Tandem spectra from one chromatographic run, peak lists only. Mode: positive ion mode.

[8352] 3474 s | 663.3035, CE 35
strong (>30%): 631.2350
medium (5-30%): 506.1801 613.2247 448.3813 492.1569 627.2836 474.3044
weak (<5%): 587.4149 645.2695 595.3145 401.2731 603.4271 644.2439 571.2949 433.1969 299.2025 526.1566 514.2383

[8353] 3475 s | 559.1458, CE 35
strong (>30%): 541.2498 395.1818 540.2625 515.4959
medium (5-30%): 512.3711 527.3107 506.8493 230.9469 377.2001 211.1770 477.3841 480.2421 355.7531 544.5941 373.3682 383.2264 456.4779 404.8613 288.1676 304.9963 307.2040 459.8421

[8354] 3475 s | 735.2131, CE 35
strong (>30%): 271.0895 272.1039 520.1490 519.1801
medium (5-30%): 521.2128 273.1049 650.2415 488.3050 651.2626
weak (<5%): 476.2327 434.2912 433.2653 487.3654 718.2573 502.1931 649.5978 475.2474 719.4408 692.3371 314.1805 501.1767 489.2186

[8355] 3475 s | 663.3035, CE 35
strong (>30%): 631.2788
medium (5-30%): 632.3281 506.2628 613.2834 492.0811 448.2719 627.2556 474.2853
weak (<5%): 645.2490 587.2789 507.2521 595.3961 401.2424 603.3205 614.3820 628.3930 449.2857 571.2922 514.3098 526.2032 475.2948 433.2061

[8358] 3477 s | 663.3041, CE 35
strong (>30%): 631.2687
medium (5-30%): 506.2385 613.2585 448.3445 492.2279 627.2570 474.3575
weak (<5%): 595.3603 587.3837 645.2675 401.2960 603.4061 644.2533 571.4250 514.3530 299.2719 526.2463 433.1414 357.1224

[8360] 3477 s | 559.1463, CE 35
strong (>30%): 541.2983 395.1658
medium (5-30%): 543.1765 470.7585 540.1106 515.4449 231.0649 417.0793 477.7427 496.1061 435.3412 293.3082 532.5242 538.9978 512.2324 209.0346 347.2654 396.3080 474.2781 499.4246 229.2108 454.2895

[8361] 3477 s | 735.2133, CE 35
strong (>30%): 271.1240 520.1849 272.1013 519.1990
medium (5-30%): 521.2823 650.2011 273.2020 488.3178
weak (<5%): 434.1393 476.2672 651.2552 487.2795 718.1986 433.1906 649.3754 719.3356 502.2206 692.2316 475.1580 313.3513 489.3070 470.3597

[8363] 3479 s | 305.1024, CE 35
strong (>30%): 202.9801

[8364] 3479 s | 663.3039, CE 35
strong (>30%): 631.2982
medium (5-30%): 506.2915 613.3381 448.3402 492.1581 627.3041 474.2689
weak (<5%): 587.3310 632.3828 595.3120 401.2463 645.2693 603.3517 571.3962 433.2682 526.2200 514.2902

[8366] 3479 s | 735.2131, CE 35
strong (>30%): 271.1328 272.1395 520.1933 519.2798
medium (5-30%): 650.2176 521.2903 488.3047 273.0836
weak (<5%): 434.1258 476.1661 718.3132 433.1586 502.2834 692.1984 487.2701 475.2667 651.2371 313.1989 314.2175 501.3213 649.2468

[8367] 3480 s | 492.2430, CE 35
strong (>30%): 474.2557 270.2246
medium (5-30%): 310.1458 221.0154 149.1164 385.2787 353.1428 403.2064 202.0667 168.9419 387.2296 303.1271
weak (<5%): 376.2054 456.4050 369.3024 217.1637 329.2498 255.0635 448.3995 169.8957 374.2079 287.1558

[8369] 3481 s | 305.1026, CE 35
strong (>30%): 202.9830

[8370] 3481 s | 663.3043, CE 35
strong (>30%): 631.2653
medium (5-30%): 506.2823 613.3251 448.3189 492.1760 627.3267 474.2979
weak (<5%): 632.3148 595.4078 587.3126 645.2932 401.3129 603.3566 433.3391 571.3599 514.3531 526.3353 299.3218

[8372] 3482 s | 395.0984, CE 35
strong (>30%): 146.9403
medium (5-30%): 377.2245 291.1660 231.0884
weak (<5%): 165.0553 118.9688 376.4628 126.9785 213.0540 335.2574 271.3288 309.1912

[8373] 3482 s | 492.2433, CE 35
strong (>30%): 474.3218
medium (5-30%): 310.1735 270.1547 385.3009 353.2416 221.0883 387.2112 202.1015 255.2203
weak (<5%): 376.3352 403.1392 257.9982 170.0537 183.0199 191.1853 271.3070 168.8746 329.1509 456.4003 349.9829 475.1796 187.1368

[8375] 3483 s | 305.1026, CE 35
strong (>30%): 202.9820

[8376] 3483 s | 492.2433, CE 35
strong (>30%): 474.2579
medium (5-30%): 385.2572 270.1833 310.1271 221.1019 149.0751 456.3473 387.2899 353.1833 202.1395 403.1200
weak (<5%): 376.1783 367.2978 217.2232 410.3881 448.2299 258.0839 287.2094 303.3492 169.0384 191.1150 329.3644

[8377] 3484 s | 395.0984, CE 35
strong (>30%): 146.8991
medium (5-30%): 377.2930 291.1728 231.0727
weak (<5%): 165.0120 119.0057 126.9074 376.4365 335.3238 272.9685

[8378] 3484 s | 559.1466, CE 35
strong (>30%): 394.9916 541.2529 528.3249 542.4444 396.0557 231.0173 524.1959
medium (5-30%): 551.2076 515.3327 362.9774 525.2667 428.8568 385.3033 511.3436 449.0913 550.4238 269.8909 544.9464 519.5663 517.2706 470.0791 315.2168

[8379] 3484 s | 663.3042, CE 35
strong (>30%): 632.2609 633.2981
medium (5-30%): 507.2811 614.2621 508.3167 449.3071 615.3075 493.1181 494.1883 475.3059 628.2231 629.3912 450.2860 647.2947 448.3094
weak (<5%): 596.2153 476.3535 597.3434 604.2114 646.2597 588.3262 492.0961

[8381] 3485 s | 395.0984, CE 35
strong (>30%): 146.9386
medium (5-30%): 377.0595 291.1524 231.0446
weak (<5%): 165.0647 118.8997 127.0146 213.0912 273.1654

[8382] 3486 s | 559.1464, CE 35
strong (>30%): 395.1532 541.1849 528.2647 542.1709 396.0966 515.3171
medium (5-30%): 530.3608 532.4446 486.2714 500.1628 550.6613 451.1903 514.0303 523.8675 542.8846 293.2979 408.0165 375.1714 304.7812 230.9673 401.4444 475.6724

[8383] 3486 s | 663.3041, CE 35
strong (>30%): 632.2454 633.3165
medium (5-30%): 507.2165 508.3369 615.3801 449.2805 614.3369 628.3032 629.3550 493.1852 450.3195 475.3355 448.2715 597.1993 494.2137
weak (<5%): 476.3398 506.2111 596.1749 646.2391 402.2237 647.2783 492.3648

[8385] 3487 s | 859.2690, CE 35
strong (>30%): 519.1682 271.0551
medium (5-30%): 433.1942 611.3521 520.2131
weak (<5%): 840.2024 841.3583 475.2339 561.1325 349.2910 272.1386 727.2675 593.3384 610.5524 501.3500 575.3702 521.1419 313.2454

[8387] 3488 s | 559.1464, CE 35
strong (>30%): 395.0084 541.2318 542.3586
medium (5-30%): 395.9497 231.0798 528.1563 516.4948 219.0424 478.1107 376.6878 478.9395 427.1489 357.1758 368.3925 532.3244 305.0544 531.1318 549.9581 293.1594 409.4439 500.2603 180.7794

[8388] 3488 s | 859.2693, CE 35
strong (>30%): 519.1610 271.1619
medium (5-30%): 433.1781 611.3110
weak (<5%): 520.2075 840.2137 727.2192 841.3671 272.1411 313.1617 593.2347 561.3029 501.1110 349.1542 822.4194 367.1888

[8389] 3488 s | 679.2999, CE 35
strong (>30%): 661.3464 647.3245 643.2194
medium (5-30%): 660.6360 629.2517 625.4254 611.4186 510.3358 508.2450 303.2128 530.0731 341.2208 522.3091 271.2455
weak (<5%): 309.3103 434.2670 285.1801 585.4995 490.4513 633.0512 339.0784 511.8275

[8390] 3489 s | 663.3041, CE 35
strong (>30%): 632.3095 633.3779
medium (5-30%): 507.2481 614.3105 615.3884 493.2341 628.2879 508.3202 449.3060 506.5582 475.2648
weak (<5%): 629.4325 646.2844 450.3477 448.1989 588.3581 647.1678 476.2982 402.2269 494.1641 492.3689 589.2169

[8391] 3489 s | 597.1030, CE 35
strong (>30%): 223.1913 553.3182 433.0744 579.3984
medium (5-30%): 381.0723 578.2767 389.0970 552.5353 363.2034 511.2850 302.2798 224.2248
weak (<5%): 356.1334 451.2217 275.2919 301.0369 464.3323 295.0706 462.8126 181.0341 542.8002 325.2748

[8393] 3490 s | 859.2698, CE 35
strong (>30%): 519.1310 271.0549
medium (5-30%): 433.1976 611.3024
weak (<5%): 520.2281 840.3174 727.3319 475.1562 272.0002 841.2682 501.2544 593.4069 313.2780 773.1242 349.1239

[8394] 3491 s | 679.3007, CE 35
strong (>30%): 661.3615 647.2703 643.3693 660.5199
medium (5-30%): 629.2371 611.3922 625.3701 530.2432 508.3785 434.3502 646.4554 585.4532
weak (<5%): 522.2247 512.2463 303.1873 510.4766 642.7029 633.2672 634.6340 285.0468 309.3434 478.3541

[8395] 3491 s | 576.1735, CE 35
strong (>30%): 395.1251 558.4749
medium (5-30%): 557.4323 544.1763 531.5847 541.5353 451.1250 540.2823 495.0721 556.7939 490.3513 514.4995 486.2095
weak (<5%): 567.5192 322.3248 483.5482 505.5509 417.2007 289.0407 538.5250 526.2554 247.2625

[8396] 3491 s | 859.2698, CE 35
strong (>30%): 519.1529 271.0223
medium (5-30%): 520.2391 611.2569 433.1095 272.1220
weak (<5%): 727.1828 475.1248 841.3356 313.2210 612.3094 501.1917 593.3417 434.1360 610.6460 367.1608

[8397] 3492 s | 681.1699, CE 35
strong (>30%): 301.1004 549.1393
medium (5-30%): 662.2094 286.0719 595.1478 648.4026 505.2291
weak (<5%): 663.1611 644.2305 463.1094 433.2599 531.2368 630.1787 612.2250 523.3516 258.1807 287.0676 343.2484 304.2656 645.3397

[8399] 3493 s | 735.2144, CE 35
strong (>30%): 271.0956 519.1448
medium (5-30%): 649.1439 433.2322
weak (<5%): 487.2527 475.1984 717.1054 501.2592 313.2263

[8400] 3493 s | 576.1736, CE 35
strong (>30%): 395.1516 558.4394 557.3255 394.4612
medium (5-30%): 429.1423 567.4158 539.6706 455.3579 531.2734 544.2801 532.7827 495.4553 568.0512 551.2259 516.2889 387.2056 418.7275 562.0815 164.8805 462.1689 484.4002
weak (<5%): 501.0798

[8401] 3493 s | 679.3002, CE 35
strong (>30%): 661.4125 647.3439
medium (5-30%): 660.5134 643.1503 522.2798 508.3153 625.5067 611.2028 629.2901 434.3585 510.1444 646.0632 303.3010
weak (<5%): 530.2338 478.2495 531.2055 271.1725 633.3057 515.1505 624.8791 612.8124 480.5422

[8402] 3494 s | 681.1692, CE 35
strong (>30%): 301.1096 549.1534
medium (5-30%): 662.2729 286.1564 595.1822
weak (<5%): 663.1639 463.2053 648.1505 644.3091 505.2252 258.0874 433.2770 530.9172 637.1160 343.0068 435.0069 630.1295

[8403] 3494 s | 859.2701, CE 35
strong (>30%): 519.1422 271.0928
medium (5-30%): 520.1927 272.0876 611.3844 433.1525
weak (<5%): 475.2467 727.1900 842.1644 561.1182 349.2636 728.1395 501.1516 841.0016 476.2057 434.2916 313.1483 816.0948

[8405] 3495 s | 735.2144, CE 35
strong (>30%): 271.0810 519.1210
medium (5-30%): 649.1343
weak (<5%): 433.1942 487.3273 475.2471 717.2739 501.2171 313.1826 691.2845

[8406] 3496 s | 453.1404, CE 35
strong (>30%): 146.9958 435.4238
medium (5-30%): 351.1300 313.3297 309.1919 291.1747 231.1060 235.2451 255.0839 417.2606 168.9832 388.8176 270.9502
weak (<5%): 424.1504 253.0446 440.0398 295.1020 170.9563 425.6938 145.0931 436.4494 273.2555

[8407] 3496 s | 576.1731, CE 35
strong (>30%): 395.1765 557.4492 558.4507
medium (5-30%): 559.1537 494.3653 439.4536 487.1794 535.0063 531.3849 412.0312 544.0762 298.0019 549.5649 553.7756 566.0034 373.4221 512.2255 459.2338 493.3029
weak (<5%): 359.1445 338.4127 438.2371

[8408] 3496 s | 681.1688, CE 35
strong (>30%): 301.1186 549.2295
medium (5-30%): 595.2165 662.2769 286.1710
weak (<5%): 463.1069 505.2079 663.3787 648.4743 637.2504 433.2247 523.3331 258.0400 435.2614 644.3287 508.3719 511.4774 645.4359

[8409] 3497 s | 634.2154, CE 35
strong (>30%): 616.3825 615.4688
medium (5-30%): 590.2697 409.3336 591.3141 602.7607 499.7300 601.4292 597.2338 548.1806 221.1647 509.1452 604.5147 461.2508 624.8986 573.4059 453.0963 346.3033 626.3835 381.1380
weak (<5%): 508.2467 473.2515

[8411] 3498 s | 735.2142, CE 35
strong (>30%): 271.0890 519.1711
medium (5-30%): 649.1978 487.2629
weak (<5%): 433.1451 475.1263 501.2477 717.2477 313.0710 691.2559

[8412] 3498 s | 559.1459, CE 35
strong (>30%): 394.9460
medium (5-30%): 540.3852 541.4024 230.8701 377.1034 307.3211 515.1518 463.1212 549.5056 522.3256 477.3406
weak (<5%): 495.3352 228.8910 520.0217 366.3463 523.5030 496.4235 255.1123 440.2159 505.3864 271.1603 358.6647

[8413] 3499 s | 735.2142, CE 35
strong (>30%): 271.1105 519.1776
medium (5-30%): 272.2065 649.2111 520.2787 487.2465
weak (<5%): 433.1768 475.2378 717.1716 501.1752 650.2330 313.2276 691.1634 217.1017

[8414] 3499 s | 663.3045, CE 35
strong (>30%): 631.4377
medium (5-30%): 506.1652 613.2994 630.8151 492.1124 627.2788 448.3283 645.3751 474.3150 595.3206 587.2238
weak (<5%): 271.0998 644.2686 401.2543 571.3683 299.1883 603.4080 433.1268 619.3729 646.3005 357.1824 526.2238

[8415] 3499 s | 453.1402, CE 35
strong (>30%): 147.0341 435.3672
medium (5-30%): 351.1993 291.2178 271.2045 255.1246 434.6992 273.1798
weak (<5%): 309.1550 313.1781 409.1973 417.1372 388.9587 168.9575 187.0369 370.0923 289.0484 185.0705 231.0158 314.1980 424.4978 438.9884

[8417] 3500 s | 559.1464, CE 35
strong (>30%): 395.2546 541.3280 540.2191
medium (5-30%): 230.9097 488.8969 522.4279 512.1594 460.2902 497.1361 405.2999 398.0870 357.2550 496.4495 358.8280 505.0076 273.1561 536.0403 472.1595 494.4171 412.2266 541.9649 377.2830

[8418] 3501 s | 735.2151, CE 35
strong (>30%): 271.0911 519.1583
medium (5-30%): 520.1292 272.1535 649.1794
weak (<5%): 487.2813 433.1844 475.1360 717.1754 501.1446 650.1827 313.1462 691.1599 561.0872 217.1475

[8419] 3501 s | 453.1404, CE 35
strong (>30%): 146.9101
medium (5-30%): 435.3307 351.2312 291.1304 309.2581 186.9870 231.1851 255.0452 271.1389 221.2054
weak (<5%): 417.2247 434.3581 331.2148 307.1333 269.0227 289.2750 395.3099 273.1751 313.2124 204.1392 303.0562 323.2074

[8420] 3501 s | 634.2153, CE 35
strong (>30%): 616.3820 615.4085
medium (5-30%): 476.3865 409.4279 453.0924 617.2073 544.2045 590.5580 220.9371 201.0801 509.2807 452.3235 273.3145 276.9027 507.2625 363.1790 403.1553 416.3943 434.9355 602.4056 508.3126 465.6847

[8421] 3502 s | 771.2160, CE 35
strong (>30%): 271.0688
weak (<5%): 301.0897 752.4268 753.0641

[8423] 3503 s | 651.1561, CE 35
strong (>30%): 271.1086 519.1422
medium (5-30%): 565.1646 433.1869
weak (<5%): 475.2478 403.3129 501.2171 633.1317

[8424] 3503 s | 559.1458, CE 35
strong (>30%): 395.0885 541.3140
medium (5-30%): 473.1926 540.5641 231.0499 523.1987 515.3484 530.3198 397.3288 544.7521 494.9953 546.3904 484.0320 477.1772 177.1227 516.1385
weak (<5%): 251.0007 189.2368 543.7131 548.8564 392.4628 195.1102

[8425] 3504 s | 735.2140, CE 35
strong (>30%): 271.1072 519.1366
medium (5-30%): 272.0773 520.2310 649.1730
weak (<5%): 487.2640 475.2349 433.0380 650.1450 717.1846 501.2192 313.1289 691.2704

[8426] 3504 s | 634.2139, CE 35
strong (>30%): 615.4405 616.4601
medium (5-30%): 589.4404 409.3335 559.1085 606.4643 452.9980 571.3607 601.3295 552.1368 563.1240 617.3091 545.6219 508.2733 435.1744 575.7693 491.3680 256.1723 343.3120 449.3823
weak (<5%): 509.2587 471.2023

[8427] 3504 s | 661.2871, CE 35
strong (>30%): 643.3539
medium (5-30%): 642.6170 611.3265 629.2578 628.4039
weak (<5%): 508.3775 617.4749 506.2578 625.0513 641.0230 496.8510 485.3568 537.2448 526.3749

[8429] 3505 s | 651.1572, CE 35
strong (>30%): 271.0758 519.1702
medium (5-30%): 565.2015 433.1733
weak (<5%): 475.1293 403.2842 633.3250 501.2711 607.2419

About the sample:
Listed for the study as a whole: Petroselinum crispum, blank sample
MS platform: LTQ-FT (Thermo Fisher Scientific)
This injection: cultivar: Paramount; treatment: cultivation shelf grown; tissue: shoot; organism: Petroselinum crispum
Title: LC-MS analysis of parsley
Repository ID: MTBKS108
